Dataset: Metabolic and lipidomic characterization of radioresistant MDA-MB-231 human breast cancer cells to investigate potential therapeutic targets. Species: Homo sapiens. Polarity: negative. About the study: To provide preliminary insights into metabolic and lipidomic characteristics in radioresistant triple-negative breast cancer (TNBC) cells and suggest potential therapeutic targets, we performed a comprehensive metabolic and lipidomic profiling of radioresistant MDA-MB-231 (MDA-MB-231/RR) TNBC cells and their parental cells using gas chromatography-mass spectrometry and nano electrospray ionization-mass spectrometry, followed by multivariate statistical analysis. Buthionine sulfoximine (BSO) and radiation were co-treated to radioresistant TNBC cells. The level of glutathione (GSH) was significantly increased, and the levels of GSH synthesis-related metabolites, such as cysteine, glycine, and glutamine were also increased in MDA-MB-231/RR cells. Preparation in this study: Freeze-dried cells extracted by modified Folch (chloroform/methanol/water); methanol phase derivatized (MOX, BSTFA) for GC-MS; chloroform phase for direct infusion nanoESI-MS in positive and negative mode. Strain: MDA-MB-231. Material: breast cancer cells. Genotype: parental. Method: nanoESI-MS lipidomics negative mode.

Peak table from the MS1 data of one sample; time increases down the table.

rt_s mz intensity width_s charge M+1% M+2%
65 749.6 3.4e3 5 - - -
65 550.3 3.3e3 2 - - -
65 750.7 3.2e3 8 - - -
65 582.9 6.4e3 17 - - -
65 558.3 5.8e3 7 - - -
65 626.4 3.3e3 2 - - -
65 859.5 2.5e3 7 1 75 -
65 554.4 2.3e3 3 - - -
65 596.2 5.8e3 9 - - -
65 836.1 3.0e3 3 - - -
65 639.8 2.7e3 10 - - -
65 1067.7 2.7e3 8 - - -
65 810.0 3.4e3 4 - - -
65 634.0 3.1e3 2 - - -
65 620.2 2.5e3 10 - - -
65 1086.7 2.3e3 8 - - -
65 568.2 6.5e3 7 - - -
65 608.4 5.6e3 1 - - -
65 818.4 5.4e3 7 - - -
65 588.1 4.4e3 7 - - -
65 590.3 3.8e3 1 - - -
65 593.4 3.6e3 2 - - -
65 1040.8 3.2e3 3 - - -
65 833.8 3.1e3 2 - - -
65 857.6 2.7e3 6 1 50 -
65 804.7 2.7e3 1 - - -
65 598.9 2.3e3 5 - - -
65 888.6 4.9e3 6 - - -
65 624.0 3.2e3 4 - - -
65 578.9 2.9e3 2 - - -
65 599.6 2.5e3 7 - - -
65 816.4 2.3e3 3 - - -
66 616.1 5.6e3 11 - - -
66 560.1 5.2e3 14 - - -
66 784.9 4.7e3 5 - - -
66 580.5 3.7e3 11 - - -
66 591.0 3.4e3 6 - - -
66 790.1 2.9e3 2 - - -
66 508.7 6.1e3 2 - - -
66 776.7 3.5e3 5 - - -
66 550.7 2.5e3 4 - - -
66 761.4 5.1e3 5 - - -
66 613.4 4.3e3 8 - - -
66 550.0 3.9e3 4 - - -
66 552.2 3.4e3 9 - - -
66 579.0 3.0e3 13 - - -
66 719.7 2.6e3 3 - - -
66 613.0 5.0e3 12 - - -
66 789.1 4.7e3 3 - - -
66 592.5 3.6e3 1 - - -
66 833.6 3.5e3 6 - - -
66 837.6 3.5e3 5 1 72 -
66 805.5 3.3e3 5 - - -
66 1068.9 2.8e3 7 1 93 -
66 1067.5 2.7e3 4 - - -
66 883.6 2.6e3 3 - - -
66 577.0 2.5e3 6 - - -
66 859.7 2.5e3 1 - - -
66 553.0 2.4e3 10 - - -
66 617.4 2.3e3 3 - - -
66 789.3 5.7e3 18 - - -
66 864.6 4.5e3 7 1 65 -
66 807.2 4.2e3 3 - - -
66 593.4 4.1e3 4 - - -
66 861.6 4.0e3 3 - - -
66 814.5 2.9e3 2 - - -
66 626.1 2.7e3 3 - - -
66 721.6 2.5e3 11 1 60 -
66 838.4 2.4e3 4 - - -
66 722.5 2.8e3 7 1 53 -
66 773.6 2.7e3 2 - - -
66 598.7 2.5e3 11 - - -
66 774.3 2.5e3 2 - - -
66 633.9 2.3e3 6 - - -
66 808.0 6.2e3 7 - - -
66 582.5 5.4e3 6 - - -
66 804.5 2.9e3 12 - - -
66 778.5 2.7e3 8 - - -
67 863.7 6.3e3 4 - - -
67 578.1 5.4e3 15 - - -
67 540.2 3.5e3 5 - - -
67 550.9 3.3e3 2 - - -
67 777.5 3.0e3 6 - - -
67 758.2 4.4e3 19 - - -
67 590.0 4.1e3 8 - - -
67 831.5 2.9e3 8 - - -
67 648.3 2.4e3 11 - - -
67 889.8 2.8e3 1 - - -
67 606.5 3.9e3 4 - - -
67 844.4 2.6e3 7 - - -
67 805.2 2.4e3 2 - - -
67 613.0 4.4e3 6 - - -
67 640.1 2.8e3 7 1 66 -
67 615.4 2.8e3 2 - - -
67 792.5 2.6e3 4 - - -
67 1061.4 2.3e3 2 - - -
67 534.3 5.3e3 3 - - -
67 588.9 4.6e3 6 - - -
67 618.1 3.7e3 5 - - -
67 523.2 3.2e3 7 - - -
67 719.6 3.1e3 8 - - -
67 1037.0 2.4e3 8 - - -
67 818.4 4.3e3 6 - - -
67 809.6 3.5e3 5 - - -
67 580.0 3.4e3 4 - - -
67 549.1 3.4e3 4 - - -
67 577.3 3.4e3 18 - - -
67 556.8 4.9e3 7 - - -
67 558.1 4.4e3 3 - - -
67 616.4 4.1e3 1 - - -
67 832.0 2.6e3 5 - - -
67 834.8 2.5e3 1 - - -
68 607.1 4.4e3 4 - - -
68 591.2 4.1e3 11 - - -
68 861.6 4.0e3 4 - - -
68 614.1 3.9e3 7 - - -
68 593.2 3.8e3 2 - - -
68 631.0 3.3e3 9 - - -
68 775.6 3.2e3 4 - - -
68 552.1 3.0e3 11 - - -
68 791.5 2.9e3 11 - - -
68 835.2 2.9e3 1 - - -
68 1062.3 2.5e3 10 - - -
68 818.0 2.3e3 3 - - -
68 888.2 2.5e3 1 - - -
68 580.8 2.4e3 1 - - -
68 1066.1 2.4e3 1 - - -
68 636.5 2.3e3 12 - - -
68 889.7 3.3e3 5 - - -
68 746.5 2.9e3 5 - - -
68 773.5 2.8e3 7 - - -
68 512.1 2.7e3 4 - - -
68 777.6 2.6e3 6 - - -
68 819.2 2.6e3 1 - - -
68 865.6 2.3e3 5 - - -
68 843.5 2.3e3 1 - - -
68 595.2 5.6e3 5 - - -
68 551.1 4.2e3 2 - - -
68 622.0 2.5e3 7 - - -
68 580.2 4.0e3 4 - - -
68 533.9 3.7e3 4 - - -
68 784.4 3.6e3 1 - - -
68 783.9 3.6e3 5 - - -
68 569.3 3.2e3 3 1 48 -
68 1065.2 2.8e3 3 - - -
68 640.2 2.7e3 5 - - -
68 598.2 2.6e3 3 - - -
68 611.4 5.7e3 4 - - -
68 606.5 4.1e3 5 - - -
68 510.7 4.1e3 2 - - -
68 576.1 3.5e3 6 - - -
68 512.1 2.7e3 2 - - -
68 1040.4 3.0e3 7 - - -
68 510.5 2.7e3 2 - - -
68 771.7 2.4e3 1 - - -
68 1069.2 2.3e3 1 - - -
69 616.1 5.9e3 8 1 62 -
69 807.8 5.8e3 14 - - -
69 612.1 5.2e3 15 - - -
69 784.3 4.5e3 15 - - -
69 776.6 3.8e3 5 1 39 -
69 888.7 3.4e3 1 1 82 -
69 862.6 2.7e3 10 - - -
69 1012.6 2.7e3 7 - - -
69 619.0 2.6e3 5 - - -
69 835.6 5.8e3 11 1 54 -
69 578.2 5.7e3 12 - - -
69 582.5 5.1e3 7 - - -
69 630.4 3.0e3 2 - - -
69 507.1 2.9e3 9 - - -
69 507.1 2.7e3 7 - - -
69 1066.3 3.2e3 9 - - -
69 749.7 2.9e3 5 - - -
69 838.6 2.4e3 5 - - -
69 612.8 5.1e3 13 - - -
69 550.4 3.4e3 2 - - -
69 523.1 2.7e3 6 1 55 -
69 884.7 2.4e3 3 - - -
69 608.1 5.7e3 7 - - -
69 606.8 5.2e3 4 - - -
69 595.5 4.7e3 2 - - -
69 809.2 4.2e3 10 - - -
69 540.0 3.4e3 5 - - -
69 806.6 2.8e3 2 - - -
69 863.3 2.3e3 1 - - -
69 595.2 5.3e3 7 - - -
69 560.4 5.2e3 2 - - -
69 789.8 4.3e3 2 - - -
69 759.2 4.2e3 8 - - -
69 774.6 3.7e3 7 - - -
69 784.2 3.6e3 12 - - -
69 630.9 3.5e3 10 - - -
69 633.0 3.3e3 6 - - -
69 1065.3 2.7e3 10 - - -
69 538.2 6.1e3 4 - - -
69 861.6 4.7e3 6 - - -
69 1062.9 2.7e3 16 - - -
69 649.2 2.4e3 2 - - -
69 1060.2 2.3e3 11 1 69 -
69 634.4 2.3e3 1 - - -
